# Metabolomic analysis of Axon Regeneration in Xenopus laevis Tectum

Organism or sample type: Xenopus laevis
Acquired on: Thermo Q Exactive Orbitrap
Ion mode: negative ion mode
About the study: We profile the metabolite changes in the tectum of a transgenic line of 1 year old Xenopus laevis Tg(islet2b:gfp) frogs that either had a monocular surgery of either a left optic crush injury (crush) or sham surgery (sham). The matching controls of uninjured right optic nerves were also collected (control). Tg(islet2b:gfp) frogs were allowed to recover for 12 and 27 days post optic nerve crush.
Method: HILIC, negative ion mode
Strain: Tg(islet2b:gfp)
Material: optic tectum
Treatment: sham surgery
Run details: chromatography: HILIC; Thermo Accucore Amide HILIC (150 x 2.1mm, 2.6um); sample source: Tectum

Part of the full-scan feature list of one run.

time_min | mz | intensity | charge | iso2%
5.40 | 161.0448 | 1.4e4 | - | -
5.40 | 142.9744 | 1.3e4 | - | -
5.40 | 161.8417 | 1.3e4 | - | -
5.40 | 135.0303 | 1.3e4 | - | -
5.40 | 134.0463 | 1.2e4 | - | -
5.40 | 138.0188 | 1.1e4 | - | -
5.40 | 270.8801 | 1.1e4 | - | -
5.40 | 275.0076 | 1.0e4 | - | -
5.40 | 182.8341 | 9.2e3 | - | -
5.40 | 236.0777 | 9.1e3 | - | -
5.40 | 94.9240 | 8.9e3 | - | -
5.40 | 188.9148 | 8.7e3 | - | -
5.40 | 293.0072 | 7.1e3 | - | -
5.40 | 263.8644 | 6.9e3 | - | -
5.40 | 285.9089 | 6.2e3 | - | -
5.40 | 288.9061 | 5.9e3 | - | -
5.40 | 144.0294 | 5.7e3 | - | -
5.40 | 237.0995 | 5.6e3 | - | -
5.40 | 308.1716 | 5.1e3 | - | -
5.40 | 338.7940 | 4.6e3 | - | -
5.40 | 310.1151 | 4.4e3 | - | -
5.40 | 277.0045 | 4.4e3 | - | -
5.40 | 258.9850 | 4.0e3 | - | -
5.40 | 110.0237 | 4.0e3 | - | -
5.40 | 121.0034 | 3.7e3 | - | -
5.40 | 96.9590 | 3.7e3 | - | -
5.42 | 138.8593 | 1.4e5 | - | -
5.42 | 125.8993 | 1.2e5 | - | -
5.42 | 217.0297 | 1.2e5 | - | -
5.42 | 148.0066 | 1.1e5 | 1 | -
5.42 | 256.0498 | 7.2e4 | 1 | 28
5.42 | 244.0959 | 6.1e4 | 1 | 27
5.42 | 156.0560 | 5.9e4 | 1 | -
5.42 | 126.8801 | 5.8e4 | - | -
5.42 | 157.8718 | 5.6e4 | - | -
5.42 | 293.0496 | 5.6e4 | - | -
5.42 | 182.0221 | 4.9e4 | - | -
5.42 | 235.0837 | 4.8e4 | 1 | -
5.42 | 269.0883 | 4.5e4 | - | -
5.42 | 206.0127 | 4.3e4 | - | -
